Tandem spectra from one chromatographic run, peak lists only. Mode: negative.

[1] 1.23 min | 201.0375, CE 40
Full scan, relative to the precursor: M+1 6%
89.023 = 100 | 90.026 = 3 | 154.915 = 4 | 156.999 = 4 | 201.037 = 6

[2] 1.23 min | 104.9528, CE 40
54.841 = 67 | 76.861 = 81 | 87.925 = 100 | 96.385 = 75

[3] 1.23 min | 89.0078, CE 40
71.013 = 100 | 87.008 = 81

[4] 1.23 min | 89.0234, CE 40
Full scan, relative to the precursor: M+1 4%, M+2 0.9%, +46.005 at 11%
71.013 = 3 | 87.008 = 2 | 89.023 = 100

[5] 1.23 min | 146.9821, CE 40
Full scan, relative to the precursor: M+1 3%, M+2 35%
56.973 = 5 | 76.977 = 4 | 89.023 = 100 | 120.954 = 16 | 144.953 = 6

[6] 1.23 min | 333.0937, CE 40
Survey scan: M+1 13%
78.958 = 13 | 89.023 = 100 | 92.927 = 11 | 135.031 = 37 | 214.082 = 15 | 214.124 = 12 | 243.062 = 14 | 267.071 = 23 | 303.074 = 17

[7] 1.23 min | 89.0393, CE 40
71.013 = 100 | 87.008 = 75

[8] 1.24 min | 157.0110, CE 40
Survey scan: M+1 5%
78.958 = 23 | 89.023 = 100 | 96.969 = 40 | 102.988 = 7 | 114.988 = 3 | 128.900 = 5 | 129.004 = 6 | 130.983 = 16 | 138.915 = 7

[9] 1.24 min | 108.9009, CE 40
52.067 = 38 | 63.330 = 40 | 63.753 = 41 | 73.424 = 37 | 108.901 = 100

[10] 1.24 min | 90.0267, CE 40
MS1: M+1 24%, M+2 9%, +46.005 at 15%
76.721 = 6 | 90.027 = 100

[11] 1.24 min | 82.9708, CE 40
55.754 = 100 | 61.632 = 91

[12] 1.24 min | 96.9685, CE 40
78.958 = 100 | 96.969 = 15

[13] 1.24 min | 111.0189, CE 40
52.972 = 11 | 111.019 = 100

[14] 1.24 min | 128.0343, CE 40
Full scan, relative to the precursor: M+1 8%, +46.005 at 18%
80.075 = 9 | 88.039 = 18 | 128.035 = 100

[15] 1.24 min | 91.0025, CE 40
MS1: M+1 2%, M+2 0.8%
53.575 = 100 | 55.983 = 96

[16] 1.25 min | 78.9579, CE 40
78.918 = 1 | 78.958 = 100 | 78.980 = 1

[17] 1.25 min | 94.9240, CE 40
78.958 = 100 | 94.924 = 4

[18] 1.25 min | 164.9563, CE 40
78.958 = 45 | 89.023 = 14 | 92.926 = 4 | 96.969 = 100 | 121.064 = 4 | 136.931 = 13 | 138.928 = 4

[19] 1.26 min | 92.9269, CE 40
65.783 = 2 | 82.319 = 2 | 92.927 = 100

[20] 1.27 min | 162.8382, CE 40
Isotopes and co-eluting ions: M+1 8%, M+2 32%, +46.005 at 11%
72.007 = 4 | 78.958 = 26 | 89.023 = 42 | 94.924 = 4 | 96.969 = 49 | 104.033 = 5 | 136.932 = 8 | 147.046 = 19 | 162.839 = 100

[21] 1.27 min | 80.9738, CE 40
65.701 = 100

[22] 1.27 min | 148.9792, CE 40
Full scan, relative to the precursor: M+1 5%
89.023 = 28 | 108.019 = 100 | 120.953 = 15 | 122.951 = 8

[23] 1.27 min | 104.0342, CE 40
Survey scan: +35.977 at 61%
52.070 = 24 | 52.951 = 24 | 72.008 = 54 | 74.023 = 100 | 104.034 = 52

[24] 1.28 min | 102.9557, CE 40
57.034 = 25 | 72.008 = 52 | 74.024 = 100

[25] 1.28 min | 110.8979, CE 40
78.958 = 86 | 110.899 = 100

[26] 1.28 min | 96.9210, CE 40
78.958 = 100

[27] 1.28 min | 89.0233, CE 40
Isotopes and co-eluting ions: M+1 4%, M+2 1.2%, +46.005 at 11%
71.013 = 2 | 87.008 = 2 | 89.023 = 100

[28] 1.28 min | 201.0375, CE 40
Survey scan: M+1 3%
78.958 = 5 | 79.114 = 3 | 89.023 = 100 | 90.027 = 4 | 129.003 = 4 | 154.915 = 8 | 156.912 = 5 | 156.999 = 7 | 201.040 = 3

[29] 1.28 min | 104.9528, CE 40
69.538 = 100

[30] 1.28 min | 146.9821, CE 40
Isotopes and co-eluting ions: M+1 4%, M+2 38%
89.023 = 100 | 92.959 = 5 | 103.057 = 5 | 104.959 = 7 | 120.954 = 19 | 144.954 = 6

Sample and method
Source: Homo sapiens
Instrument: Thermo Q Exactive HF-X Orbitrap
Strain: SNU-668 Erastin-resistant
Material: gastric cancer cells
Method: negative ion mode
Genotype: ESRP1 knockdown (shRNA)
Run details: treatment: Knockout; chromatography: Reversed phase; ACQUITY UPLC HSS T3 (100 x 2.1 mm, 1.8 µm)
Dataset: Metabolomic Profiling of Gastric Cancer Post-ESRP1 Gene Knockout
